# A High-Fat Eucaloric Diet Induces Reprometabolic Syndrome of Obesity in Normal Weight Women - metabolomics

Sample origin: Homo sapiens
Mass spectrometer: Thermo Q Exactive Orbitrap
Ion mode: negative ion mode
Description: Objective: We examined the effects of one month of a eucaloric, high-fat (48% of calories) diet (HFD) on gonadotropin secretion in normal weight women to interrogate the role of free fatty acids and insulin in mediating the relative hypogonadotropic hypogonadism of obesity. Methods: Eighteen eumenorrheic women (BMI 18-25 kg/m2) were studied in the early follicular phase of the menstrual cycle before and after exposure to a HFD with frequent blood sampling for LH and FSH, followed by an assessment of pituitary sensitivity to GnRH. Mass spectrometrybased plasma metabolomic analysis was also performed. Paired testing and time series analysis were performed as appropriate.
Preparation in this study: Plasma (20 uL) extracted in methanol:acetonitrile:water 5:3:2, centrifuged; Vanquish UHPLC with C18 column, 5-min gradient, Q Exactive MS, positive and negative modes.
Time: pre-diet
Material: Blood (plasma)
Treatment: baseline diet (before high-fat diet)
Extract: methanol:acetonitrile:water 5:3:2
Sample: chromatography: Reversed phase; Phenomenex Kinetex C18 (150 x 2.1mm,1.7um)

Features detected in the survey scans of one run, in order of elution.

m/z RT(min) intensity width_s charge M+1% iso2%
612.332 2.96 1.3e5 41 - - -
203.068 2.96 1.3e5 23 - - -
137.939 2.96 1.3e5 2 - - -
284.127 2.96 1.2e5 7 - - -
296.127 2.96 1.2e5 18 - - -
84.725 2.96 1.2e5 3 - - -
185.027 2.96 9.8e4 16 - - -
106.003 2.98 1.9e5 7 - - -
418.308 2.98 1.7e5 1 - - -
256.132 2.98 1.3e5 11 - - -
365.281 2.98 1.2e5 3 - - -
449.364 2.98 1.2e5 5 - - -
349.236 2.98 3.0e5 3 - - -
317.225 2.98 2.1e5 3 - - -
341.270 2.98 1.6e5 2 - - -
215.105 2.99 4.1e5 12 - - -
67.950 2.99 3.7e5 2 - - -
585.488 2.99 3.2e5 2 1 49 -
400.297 2.99 2.3e5 2 - - -
379.297 2.99 2.0e5 2 - - -
307.143 2.99 2.0e5 9 - - -
120.043 2.99 1.9e5 22 - - -
263.105 2.99 1.6e5 14 - - -
68.062 2.99 1.6e5 2 - - -
240.089 2.99 1.5e5 19 - - -
393.312 2.99 1.4e5 2 - - -
319.143 2.99 1.3e5 9 - - -
147.055 2.99 1.1e5 8 - - -
110.023 2.99 8.7e4 20 - - -
279.233 2.99 7.5e4 2 - - -
833.619 2.99 3.0e5 3 1 45 -
381.174 2.99 2.4e5 3 - - -
363.252 2.99 2.2e5 3 - - -
443.356 2.99 1.9e5 2 - - -
346.286 2.99 1.5e5 2 - - -
340.204 2.99 1.5e5 15 - - -
174.086 2.99 1.4e5 11 - - -
117.931 3.00 1.2e5 12 - - -
259.095 3.00 9.6e4 25 - - -
83.026 3.01 1.2e5 2 - - -
220.084 3.01 1.0e5 3 - - -
190.109 3.01 1.0e5 9 - - -
154.040 3.01 9.8e4 4 - - -
206.076 3.01 9.4e4 15 - - -
157.122 3.02 8.0e4 5 - - -
167.020 3.02 2.2e5 2 - - -
271.095 3.02 8.8e4 6 - - -
113.071 3.02 7.8e4 3 - - -
236.094 3.03 1.2e5 42 - - -
140.985 3.03 1.2e5 25 - - -
163.098 3.03 1.1e5 2 - - -
185.070 3.03 1.1e5 7 - - -
277.095 3.03 1.0e5 3 - - -
294.111 3.03 9.6e4 3 - - -
75.007 3.03 9.5e4 2 - - -
213.097 3.03 9.0e4 8 - - -
93.019 3.03 8.4e4 2 - - -
227.201 3.03 7.9e4 5 - - -
221.104 3.03 6.6e4 3 - - -
839.542 3.03 6.6e4 2 - - -
155.001 3.03 2.5e5 30 - - -
612.386 3.03 1.6e5 7 - - -
362.286 3.03 1.5e5 16 - - -
175.025 3.03 1.4e5 3 - - -
151.025 3.03 1.2e5 6 - - -
162.086 3.03 1.2e5 12 - - -
137.939 3.03 1.1e5 15 - - -
779.570 3.03 1.1e5 11 - - -
190.036 3.03 1.1e5 2 - - -
262.085 3.03 1.0e5 6 - - -
447.348 3.03 9.6e4 4 - - -
238.110 3.03 9.0e4 4 - - -
212.077 3.03 7.4e4 2 - - -
147.075 3.03 6.8e4 4 - - -
597.369 3.04 3.3e5 30 1 45 -
375.319 3.04 1.0e5 2 - - -
116.914 3.04 9.6e4 3 - - -
818.592 3.04 9.3e4 3 - - -
84.725 3.04 6.8e4 3 - - -
778.563 3.05 1.1e5 11 - - -
215.009 3.05 6.9e4 2 - - -
76.986 3.06 1.3e5 3 - - -
139.061 3.06 9.1e4 4 - - -
153.030 3.06 5.9e4 2 - - -
75.007 3.07 1.0e5 1 - - -
144.030 3.07 8.9e4 5 - - -
194.049 3.07 8.2e4 4 - - -
239.060 3.07 9.1e4 12 - - -
128.024 3.07 7.5e4 5 - - -
106.028 3.08 1.2e5 5 - - -
149.035 3.08 1.1e5 4 - - -
116.940 3.08 9.4e4 4 - - -
216.052 3.08 7.5e4 3 - - -
243.100 3.09 3.9e5 27 - - -
241.084 3.09 3.0e5 18 - - -
189.089 3.09 2.5e5 15 - - -
119.043 3.09 2.3e5 20 - - -
593.373 3.09 2.3e5 17 1 47 -
276.100 3.09 2.1e5 4 - - -
282.111 3.09 1.8e5 6 - - -
